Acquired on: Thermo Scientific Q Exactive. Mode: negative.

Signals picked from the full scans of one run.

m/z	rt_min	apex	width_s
569.994	7.02	2.1e5	43
658.666	7.02	2.1e5	30
730.003	7.02	1.9e5	40
405.992	7.02	1.9e5	33
479.326	7.02	1.9e5	23
203.042	7.02	1.8e5	16
874.673	7.02	1.8e5	16
872.676	7.02	1.8e5	24
447.319	7.02	1.8e5	10
413.980	7.02	1.7e5	53
410.652	7.02	1.6e5	20
764.673	7.02	1.6e5	17
496.328	7.02	1.6e5	21
639.667	7.02	1.4e5	19
482.654	7.02	1.4e5	19
178.950	7.02	1.4e5	13
675.669	7.02	1.4e5	40
786.335	7.02	1.3e5	9
433.492	7.02	1.3e5	10
781.009	7.02	1.3e5	20
483.320	7.02	1.2e5	21
196.973	7.02	1.2e5	29
586.663	7.02	1.1e5	33
643.661	7.02	1.1e5	20
291.210	7.02	1.1e5	16
549.331	7.02	1.1e5	7
979.347	7.02	1.1e5	10
804.668	7.02	1.0e5	21
675.003	7.02	1.0e5	17
764.008	7.02	1.0e5	21
486.495	7.02	9.9e4	11
572.990	7.02	9.8e4	9
176.952	7.02	9.6e4	53
876.003	7.02	9.4e4	21
758.502	7.02	9.3e4	7
704.500	7.02	9.3e4	11
980.012	7.02	8.9e4	37
231.953	7.02	8.5e4	49
980.678	7.02	8.4e4	46
757.503	7.02	8.1e4	14
319.241	7.02	7.7e4	33
943.513	7.02	7.4e4	14
164.012	7.02	7.3e4	9
919.507	7.02	7.1e4	41
147.049	7.02	7.0e4	6
620.002	7.02	6.8e4	17
102.020	7.05	3.7e5	13
193.070	7.05	3.1e5	18
121.033	7.05	2.8e5	20
112.999	7.05	2.5e5	11
105.019	7.05	1.5e5	11
571.992	7.05	1.5e5	23
138.067	7.05	1.4e5	10
192.067	7.05	1.4e5	14
201.113	7.05	1.1e5	11
120.049	7.05	1.0e5	10
174.104	7.05	1.0e5	10
621.001	7.05	1.0e5	10
927.675	7.05	1.0e5	26
213.045	7.05	8.1e4	7
105.030	7.05	7.9e4	7
756.503	7.05	6.9e4	14
125.097	7.05	6.5e4	39
180.947	7.05	4.6e4	31
144.066	7.07	4.2e5	13
88.004	7.07	3.8e5	17
329.093	7.07	3.3e5	11
130.051	7.07	1.6e5	14
137.024	7.07	1.4e5	20
126.031	7.07	1.3e5	26
122.045	7.07	1.2e5	9
146.867	7.10	1.9e5	14
200.931	7.10	1.3e5	11
185.082	7.10	9.8e4	33
163.040	7.10	8.7e4	24
129.050	7.10	8.1e4	26
118.051	7.10	6.6e4	23
148.864	7.10	6.0e4	10
157.050	7.10	6.0e4	23
115.041	7.10	5.7e4	14
159.102	7.10	5.4e4	32
96.922	7.12	4.1e5	18
198.954	7.12	3.8e5	16
87.009	7.12	3.7e5	42
179.038	7.12	2.8e5	6
144.870	7.12	2.1e5	14
165.078	7.12	2.0e5	13
164.072	7.12	1.8e5	16
74.024	7.12	1.8e5	39
98.025	7.12	1.7e5	55
158.061	7.12	1.7e5	36
127.015	7.12	1.4e5	163
108.902	7.12	1.4e5	18
86.025	7.12	1.0e5	115
110.899	7.12	9.9e4	16
197.958	7.12	8.9e4	16
137.083	7.12	8.4e4	11
141.092	7.12	8.2e4	121
186.113	7.12	8.2e4	13
122.025	7.12	8.1e4	11
297.243	7.12	6.0e4	22
215.010	7.12	6.0e4	17
102.056	7.12	4.0e4	45
129.092	7.14	3.4e5	127
219.175	7.14	2.2e5	81
171.103	7.14	2.2e5	200
218.093	7.14	2.2e5	55
128.892	7.14	1.7e5	11
130.889	7.14	1.6e5	9
118.969	7.14	1.4e5	42
276.932	7.14	1.4e5	14
252.942	7.14	1.3e5	14
464.301	7.14	1.2e5	7
131.071	7.14	1.1e5	46
220.971	7.14	9.2e4	17
335.125	7.14	8.2e4	11
171.066	7.14	7.8e4	24
126.904	7.14	6.2e4	19
76.031	7.14	6.0e4	19
174.964	7.14	5.9e4	6
132.886	7.14	5.8e4	6
259.921	7.14	5.5e4	7
365.011	7.14	5.5e4	9
254.939	7.14	5.3e4	7
99.045	7.14	4.7e4	117
116.043	7.14	4.3e4	35
91.050	7.14	4.1e4	13
222.077	7.14	3.7e4	11
116.972	7.17	4.2e5	71
258.921	7.17	3.0e5	14
287.034	7.17	2.9e5	6
122.061	7.17	2.8e5	13
130.957	7.17	2.6e5	16
146.025	7.17	2.5e5	42
276.978	7.17	1.8e5	9
128.999	7.17	1.8e5	14
157.087	7.17	1.7e5	231
143.071	7.17	1.7e5	96
151.059	7.17	1.6e5	10
312.908	7.17	1.6e5	13
166.835	7.17	1.6e5	11
164.838	7.17	1.6e5	11
85.029	7.17	1.5e5	162
187.039	7.17	1.3e5	13
166.836	7.17	1.3e5	10
169.087	7.17	1.3e5	223
175.001	7.17	1.2e5	13
329.923	7.17	1.2e5	9
329.081	7.17	1.1e5	6
130.996	7.17	1.1e5	11
132.954	7.17	1.0e5	20
323.011	7.17	1.0e5	7
136.040	7.17	9.9e4	27
134.036	7.17	9.6e4	65
159.905	7.17	9.1e4	4
209.934	7.17	8.5e4	14
118.030	7.17	7.6e4	68
233.045	7.17	7.6e4	11
162.020	7.17	7.5e4	144
112.040	7.17	7.1e4	17
120.045	7.17	6.9e4	16
192.958	7.17	6.9e4	13
194.046	7.17	6.9e4	11
278.975	7.17	6.8e4	7
257.925	7.17	6.6e4	10
168.832	7.17	6.5e4	7
300.968	7.17	6.5e4	7
82.030	7.17	6.5e4	86
222.990	7.17	6.3e4	7
137.987	7.17	5.8e4	9
123.020	7.17	5.7e4	13
265.148	7.17	5.6e4	33
160.040	7.17	5.5e4	23
126.056	7.17	5.4e4	19
297.153	7.17	5.1e4	55
120.057	7.17	5.1e4	30
132.057	7.17	4.8e4	25
167.054	7.17	4.8e4	10
89.035	7.17	4.7e4	35
203.046	7.17	4.3e4	23
227.023	7.17	4.2e4	9
390.294	7.17	4.1e4	61
92.899	7.17	3.7e4	17
114.056	7.17	3.6e4	42
184.927	7.19	4.0e5	7
210.932	7.19	3.7e5	16
236.045	7.19	3.3e5	10
173.004	7.19	3.1e5	13
138.020	7.19	3.0e5	74
135.045	7.19	2.9e5	96
98.967	7.19	2.5e5	24
135.895	7.19	2.5e5	19
144.045	7.19	2.2e5	58
148.040	7.19	2.1e5	65
205.050	7.19	1.9e5	20
220.031	7.19	1.7e5	11
223.029	7.19	1.4e5	9
225.026	7.19	1.4e5	9
132.900	7.19	9.5e4	20
152.035	7.19	8.9e4	153
188.023	7.19	7.9e4	10
192.030	7.19	7.8e4	10
149.024	7.19	7.5e4	118
145.041	7.19	6.9e4	38
165.837	7.19	6.0e4	13
212.839	7.19	5.7e4	14
326.760	7.19	5.4e4	13
231.062	7.19	5.0e4	13
311.912	7.19	4.6e4	10
80.965	7.19	4.5e4	10
173.045	7.19	4.5e4	9
76.959	7.19	4.3e4	42
165.050	7.19	4.2e4	70
272.795	7.19	3.9e4	16
149.047	7.19	3.7e4	33
112.015	7.19	3.7e4	33
268.801	7.21	2.2e5	13
150.886	7.21	2.0e5	14
115.070	7.21	2.0e5	355
152.884	7.21	1.9e5	16
270.798	7.21	1.3e5	13
74.962	7.21	1.1e5	61
248.973	7.21	9.1e4	125
137.892	7.21	8.1e4	17
154.881	7.21	6.5e4	13
207.047	7.21	6.4e4	14
189.036	7.21	3.9e4	11
187.061	7.21	3.9e4	20
110.976	7.21	3.7e4	6
171.139	7.24	3.8e5	389
210.842	7.24	1.2e5	13
189.861	7.24	8.5e4	10
94.030	7.24	8.2e4	33
252.978	7.24	7.5e4	14
186.103	7.24	6.8e4	120
213.052	7.24	5.7e4	23
328.757	7.24	4.7e4	11
191.859	7.24	4.6e4	7
199.134	7.24	4.2e4	90
246.913	7.24	4.1e4	11
199.170	7.26	3.1e5	368
389.291	7.26	2.1e5	90
250.981	7.26	1.7e5	17
266.804	7.26	1.2e5	13
263.063	7.26	1.1e5	12
176.983	7.26	8.5e4	9
114.020	7.26	8.4e4	124
265.060	7.26	4.0e4	7
228.026	7.26	3.9e4	38
154.062	7.29	2.7e5	36
89.043	7.29	1.4e5	36
232.925	7.29	5.7e4	25
286.912	7.29	5.7e4	16
211.036	7.29	4.5e4	29
112.052	7.31	3.6e5	42
79.939	7.31	7.3e4	13
134.025	7.31	3.9e4	115
243.082	7.33	3.0e5	36
74.024	7.33	2.5e5	41
140.963	7.33	8.6e4	16
110.025	7.33	5.8e4	33
156.005	7.33	4.7e4	120
306.058	7.36	2.3e5	10
111.020	7.36	1.7e5	120
235.072	7.36	1.7e5	10
121.944	7.36	1.3e5	64
159.066	7.36	7.0e4	7
95.010	7.36	5.3e4	39
303.083	7.36	5.1e4	9
250.835	7.36	5.0e4	16
182.057	7.36	5.0e4	35
248.838	7.36	3.7e4	15
116.080	7.38	5.5e4	91
321.103	7.38	4.6e4	7
135.031	7.41	6.4e4	26
136.991	7.41	5.5e4	94
151.062	7.41	4.4e4	32
132.920	7.41	4.1e4	29
135.048	7.41	3.8e4	26
98.061	7.43	2.1e5	13
235.954	7.43	9.3e4	70
94.951	7.43	5.5e4	46
258.848	7.43	5.3e4	23
165.019	7.43	5.3e4	94
220.179	7.43	4.1e4	54
119.947	7.46	3.7e5	67
246.056	7.46	3.1e5	45
76.970	7.46	3.1e5	88
95.980	7.46	1.8e5	88
96.977	7.46	1.3e5	77
176.983	7.46	1.3e5	12
302.066	7.46	1.1e5	9
326.111	7.46	9.2e4	10
261.067	7.46	8.8e4	29
304.063	7.46	4.2e4	6
198.892	7.48	1.0e5	35
238.885	7.48	6.8e4	47
200.889	7.50	7.2e4	38
256.851	7.53	5.2e4	25
85.999	7.55	1.5e5	118
151.061	7.58	5.3e4	68
304.857	7.58	4.3e4	36
90.028	7.60	1.0e5	34
156.965	7.60	7.3e4	76
182.923	7.60	4.6e4	73
176.984	7.63	1.3e5	31
156.001	7.63	1.2e5	98
176.002	7.63	9.0e4	15
156.998	7.63	7.1e4	97
240.882	7.63	4.1e4	51
179.038	7.65	3.8e5	119
91.031	7.65	1.0e5	22
173.957	7.65	3.9e4	64
200.174	7.67	4.4e4	84
103.073	7.72	1.0e5	12
113.055	7.72	8.4e4	233
97.004	7.72	8.0e4	9
114.031	7.72	7.1e4	10
214.995	7.72	5.9e4	9
185.043	7.75	8.3e4	12
255.089	7.75	7.6e4	9
435.152	7.75	4.8e4	7
375.131	7.75	4.4e4	7
78.986	7.77	3.6e4	10
180.926	7.80	1.4e5	50
222.937	7.82	8.0e4	70
95.010	7.82	4.8e4	51
140.963	7.84	1.2e5	12
313.098	7.84	6.8e4	10
246.898	7.87	1.0e5	51
196.994	7.87	9.1e4	146
359.152	7.89	1.0e5	10
262.929	7.89	4.8e4	48
100.986	7.89	4.2e4	55
205.098	7.92	3.5e5	9
307.112	7.92	8.1e4	10
141.070	7.94	1.3e5	20
235.072	7.94	8.1e4	12
281.108	7.94	6.2e4	15
134.973	7.94	4.1e4	73
286.891	7.97	6.3e4	47
210.041	7.97	4.8e4	18
244.109	7.97	4.1e4	7
163.082	7.99	5.6e4	23
118.952	7.99	3.7e4	63
94.951	8.06	4.2e4	57
188.939	8.09	9.0e4	55
294.904	8.09	4.6e4	32
145.971	8.09	4.3e4	60
334.896	8.14	3.7e4	48
162.960	8.16	1.7e5	62
218.006	8.16	1.1e5	31
286.974	8.19	4.8e4	51
141.070	8.21	1.4e5	13
259.113	8.21	9.7e4	14
112.052	8.23	3.4e5	56
151.026	8.23	5.6e4	13
194.046	8.26	1.3e5	10
176.984	8.26	1.2e5	13
88.040	8.28	3.7e5	13
240.085	8.28	2.6e5	11
303.081	8.28	2.5e5	10
276.062	8.28	2.4e5	11
219.101	8.28	1.6e5	11
244.100	8.28	1.2e5	11
459.196	8.28	1.1e5	7
445.200	8.28	9.5e4	7
298.044	8.28	8.0e4	11
321.081	8.28	7.2e4	11
382.110	8.28	6.8e4	13
364.124	8.28	6.3e4	13
320.026	8.28	6.1e4	10
346.050	8.28	5.0e4	11
132.045	8.28	4.3e4	63
368.032	8.28	3.6e4	13
322.077	8.31	2.7e5	11
322.088	8.31	1.7e5	11
140.963	8.31	1.5e5	13
153.103	8.31	7.7e4	9
318.029	8.31	6.3e4	9
262.067	8.31	5.0e4	10
344.070	8.31	4.5e4	10
218.001	8.33	3.6e5	13
218.207	8.33	3.5e5	11
316.072	8.33	3.9e4	11
181.073	8.38	1.6e5	10
236.992	8.38	5.0e4	63
336.136	8.40	8.4e4	15
141.071	8.42	1.7e5	31
127.001	8.42	1.7e5	93
130.060	8.42	1.4e5	117
176.984	8.42	1.0e5	24
305.018	8.42	3.9e4	10
123.989	8.45	6.9e4	75
322.967	8.45	4.7e4	19
310.935	8.45	3.8e4	19
270.942	8.47	9.4e4	20
139.015	8.47	6.7e4	19
256.996	8.47	6.5e4	39
204.971	8.50	2.0e5	55
